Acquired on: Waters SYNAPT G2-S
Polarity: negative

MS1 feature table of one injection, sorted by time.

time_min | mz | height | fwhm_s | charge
2.32 | 294.100 | 8.3e2 | 5 | -
2.32 | 885.242 | 8.0e2 | 5 | -
2.32 | 167.035 | 6.5e2 | 9 | -
2.32 | 207.065 | 4.5e2 | 5 | -
2.32 | 212.449 | 3.9e2 | 14 | -
2.32 | 165.419 | 2.5e2 | 9 | -
2.32 | 212.123 | 2.5e2 | 13 | -
2.33 | 375.084 | 2.5e3 | 6 | -
2.33 | 245.506 | 2.3e3 | 7 | -
2.33 | 263.021 | 2.1e3 | 4 | -
2.33 | 273.091 | 2.1e3 | 4 | -
2.33 | 245.378 | 2.0e3 | 4 | -
2.33 | 647.194 | 7.2e2 | 14 | -
2.33 | 663.184 | 6.9e2 | 5 | -
2.33 | 163.059 | 5.0e2 | 11 | -
2.33 | 614.186 | 2.8e2 | 9 | -
2.35 | 672.096 | 2.8e3 | 4 | -
2.35 | 330.063 | 2.2e3 | 6 | -
2.35 | 245.704 | 6.8e2 | 6 | -
2.35 | 449.105 | 6.3e2 | 11 | -
2.35 | 376.142 | 4.4e2 | 10 | -
2.35 | 759.155 | 3.5e2 | 5 | -
2.35 | 204.032 | 2.8e2 | 5 | -
2.37 | 495.115 | 3.0e3 | 4 | -
2.37 | 236.059 | 2.8e3 | 8 | -
2.37 | 707.084 | 5.3e2 | 6 | -
2.37 | 153.020 | 3.5e2 | 13 | -
2.37 | 212.368 | 3.5e2 | 12 | -
2.39 | 617.149 | 3.7e3 | 4 | -
2.39 | 245.573 | 1.2e3 | 5 | -
2.39 | 739.118 | 9.3e2 | 4 | -
2.39 | 261.042 | 7.7e2 | 4 | -
2.39 | 245.293 | 6.8e2 | 9 | -
2.39 | 245.263 | 4.6e2 | 16 | -
2.39 | 212.381 | 3.5e2 | 9 | -
2.39 | 513.064 | 2.4e2 | 5 | -
2.41 | 129.056 | 2.2e3 | 9 | 1
2.41 | 243.015 | 1.3e3 | 12 | -
2.41 | 245.190 | 3.5e2 | 11 | -
2.41 | 214.108 | 2.9e2 | 12 | -
2.41 | 374.124 | 2.5e2 | 11 | -
2.41 | 433.042 | 2.2e2 | 12 | -
2.43 | 301.139 | 2.8e3 | 3 | -
2.43 | 661.173 | 2.4e3 | 3 | -
2.43 | 415.158 | 1.9e3 | 6 | -
2.43 | 347.132 | 1.4e3 | 9 | -
2.43 | 203.128 | 1.2e3 | 6 | -
2.43 | 306.100 | 8.5e2 | 11 | -
2.43 | 258.134 | 7.9e2 | 8 | -
2.43 | 855.157 | 7.3e2 | 7 | -
2.43 | 245.130 | 3.4e2 | 7 | -
2.45 | 259.028 | 1.8e3 | 4 | -
2.45 | 544.944 | 4.8e2 | 18 | -
2.45 | 1006.083 | 4.5e2 | 4 | -
2.45 | 321.153 | 4.5e2 | 8 | -
2.45 | 361.111 | 3.8e2 | 6 | -
2.45 | 742.985 | 3.7e2 | 17 | -
2.45 | 510.011 | 3.1e2 | 13 | -
2.45 | 199.096 | 2.9e2 | 4 | -
2.45 | 1001.131 | 2.7e2 | 14 | -
2.45 | 250.014 | 2.4e2 | 11 | -
2.47 | 212.093 | 2.7e3 | 8 | -
2.47 | 495.971 | 2.3e3 | 17 | 1
2.47 | 289.038 | 1.4e3 | 13 | 1
2.47 | 748.001 | 6.6e2 | 7 | -
2.47 | 279.017 | 5.9e2 | 13 | -
2.47 | 781.009 | 5.4e2 | 13 | -
2.47 | 212.422 | 4.1e2 | 23 | -
2.47 | 364.045 | 3.9e2 | 7 | -
2.47 | 245.627 | 2.7e2 | 17 | -
2.48 | 446.991 | 1.4e3 | 13 | 1
2.48 | 295.129 | 1.3e3 | 4 | -
2.48 | 245.552 | 7.1e2 | 10 | -
2.48 | 510.994 | 5.4e2 | 19 | 1
2.48 | 708.970 | 4.7e2 | 6 | -
2.48 | 323.025 | 4.3e2 | 9 | -
2.48 | 714.989 | 3.2e2 | 9 | -
2.48 | 616.201 | 3.0e2 | 11 | -
2.48 | 511.937 | 2.6e2 | 19 | -
2.48 | 285.984 | 2.6e2 | 17 | -
2.50 | 170.082 | 2.0e3 | 5 | -
2.50 | 243.124 | 1.8e3 | 5 | -
2.50 | 240.123 | 1.4e3 | 4 | -
2.50 | 336.071 | 1.3e3 | 3 | -
2.50 | 456.153 | 1.2e3 | 6 | -
2.50 | 513.103 | 1.1e3 | 6 | -
2.50 | 741.981 | 1.0e3 | 18 | -
2.50 | 228.124 | 9.9e2 | 3 | -
2.50 | 308.117 | 9.7e2 | 7 | -
2.50 | 157.087 | 8.3e2 | 4 | -
2.50 | 295.012 | 6.8e2 | 10 | -
2.50 | 212.408 | 5.4e2 | 13 | -
2.50 | 783.210 | 4.0e2 | 5 | -
2.50 | 405.071 | 3.9e2 | 4 | -
2.50 | 243.032 | 2.7e2 | 23 | -
2.50 | 475.047 | 2.5e2 | 5 | -
2.50 | 212.359 | 2.4e2 | 10 | -
2.50 | 246.498 | 2.3e2 | 11 | -
2.52 | 193.036 | 2.7e3 | 4 | -
2.52 | 405.210 | 1.5e3 | 7 | -
2.52 | 290.106 | 1.4e3 | 7 | -
2.52 | 768.170 | 1.1e3 | 5 | -
2.52 | 537.193 | 9.1e2 | 5 | -
2.52 | 511.050 | 5.6e2 | 6 | -
2.52 | 245.567 | 4.2e2 | 9 | -
2.52 | 331.099 | 3.4e2 | 5 | -
2.52 | 647.105 | 2.7e2 | 8 | -
2.53 | 175.025 | 3.6e3 | 5 | -
2.53 | 131.071 | 2.7e3 | 3 | -
2.53 | 229.144 | 2.5e3 | 3 | -
2.53 | 864.199 | 2.0e3 | 4 | -
2.53 | 214.008 | 1.6e3 | 8 | -
2.53 | 239.092 | 1.6e3 | 7 | -
2.53 | 481.999 | 1.3e3 | 25 | -
2.53 | 537.157 | 1.1e3 | 4 | -
2.53 | 195.102 | 9.2e2 | 6 | -
2.53 | 144.045 | 8.8e2 | 6 | -
2.53 | 245.518 | 8.4e2 | 13 | -
2.53 | 258.133 | 8.0e2 | 12 | -
2.53 | 245.289 | 7.1e2 | 12 | -
2.53 | 371.132 | 6.7e2 | 5 | -
2.53 | 131.037 | 6.3e2 | 4 | -
2.53 | 529.062 | 4.9e2 | 5 | -
2.53 | 530.988 | 3.0e2 | 6 | -
2.53 | 429.046 | 2.7e2 | 6 | -
2.53 | 462.965 | 2.4e2 | 12 | -
2.55 | 217.108 | 2.8e3 | 7 | -
2.55 | 404.192 | 2.6e3 | 5 | -
2.55 | 201.113 | 1.3e3 | 6 | -
2.55 | 367.011 | 1.2e3 | 15 | -
2.55 | 318.100 | 1.1e3 | 6 | -
2.55 | 245.560 | 8.3e2 | 5 | -
2.55 | 294.018 | 5.7e2 | 10 | -
2.55 | 836.296 | 5.0e2 | 15 | 1
2.55 | 124.007 | 3.5e2 | 9 | -
2.55 | 301.127 | 3.4e2 | 8 | -
2.55 | 763.974 | 2.9e2 | 8 | -
2.55 | 259.061 | 2.6e2 | 12 | -
2.57 | 347.133 | 1.4e3 | 6 | -
2.57 | 334.131 | 9.0e2 | 5 | -
2.57 | 245.508 | 8.7e2 | 10 | -
2.57 | 649.207 | 7.3e2 | 6 | -
2.57 | 237.079 | 6.7e2 | 13 | -
2.57 | 287.055 | 5.7e2 | 18 | -
2.57 | 245.546 | 5.2e2 | 9 | -
2.57 | 239.071 | 5.2e2 | 13 | -
2.57 | 428.041 | 5.1e2 | 16 | -
2.57 | 245.409 | 4.5e2 | 17 | -
2.57 | 501.981 | 4.1e2 | 13 | -
2.60 | 332.116 | 1.9e3 | 6 | -
2.60 | 130.998 | 1.6e3 | 5 | -
2.60 | 317.123 | 1.4e3 | 9 | -
2.60 | 292.121 | 1.4e3 | 7 | -
2.60 | 282.967 | 1.2e3 | 21 | -
2.60 | 103.003 | 1.2e3 | 7 | -
2.60 | 245.470 | 1.0e3 | 9 | -
2.60 | 521.034 | 9.8e2 | 5 | -
2.60 | 708.126 | 3.7e2 | 8 | -
2.60 | 187.038 | 2.8e2 | 30 | -
2.61 | 285.170 | 2.4e3 | 3 | -
2.61 | 387.127 | 9.6e2 | 7 | -
2.61 | 534.987 | 8.0e2 | 12 | -
2.61 | 399.127 | 7.6e2 | 5 | -
2.61 | 419.189 | 6.4e2 | 11 | -
2.61 | 268.989 | 6.3e2 | 25 | -
2.61 | 364.959 | 4.6e2 | 14 | -
2.61 | 271.154 | 4.5e2 | 24 | -
2.61 | 399.036 | 3.5e2 | 28 | -
2.61 | 871.152 | 3.0e2 | 10 | -
2.61 | 648.199 | 2.3e2 | 5 | -
2.63 | 664.219 | 2.2e3 | 6 | -
2.63 | 335.123 | 2.0e3 | 8 | -
2.63 | 263.113 | 1.8e3 | 4 | -
2.63 | 498.197 | 1.6e3 | 3 | -
2.63 | 349.148 | 1.3e3 | 7 | -
2.63 | 243.123 | 1.3e3 | 4 | -
2.63 | 337.149 | 1.2e3 | 5 | -
2.63 | 328.964 | 7.1e2 | 10 | -
2.63 | 609.144 | 6.6e2 | 5 | -
2.63 | 289.081 | 5.3e2 | 6 | -
2.63 | 534.994 | 4.5e2 | 20 | -
2.63 | 245.515 | 4.4e2 | 11 | -
2.63 | 496.970 | 2.7e2 | 10 | -
2.65 | 201.113 | 1.9e3 | 4 | -
2.65 | 253.051 | 1.5e3 | 3 | -
2.65 | 151.040 | 1.1e3 | 4 | -
2.65 | 220.992 | 3.9e2 | 22 | -
2.65 | 413.141 | 2.6e2 | 10 | -
2.67 | 264.089 | 1.1e3 | 6 | -
2.67 | 270.007 | 9.8e2 | 24 | 1
2.67 | 431.189 | 7.6e2 | 4 | -
2.67 | 309.099 | 6.2e2 | 11 | -
2.67 | 245.531 | 3.0e2 | 8 | -
2.67 | 254.103 | 2.4e2 | 10 | -
2.68 | 405.210 | 3.3e3 | 4 | 1
2.68 | 397.148 | 2.5e3 | 4 | -
2.68 | 525.158 | 7.3e2 | 4 | -
2.68 | 419.133 | 6.7e2 | 3 | -
2.68 | 245.400 | 6.3e2 | 4 | -
2.68 | 625.140 | 5.9e2 | 16 | -
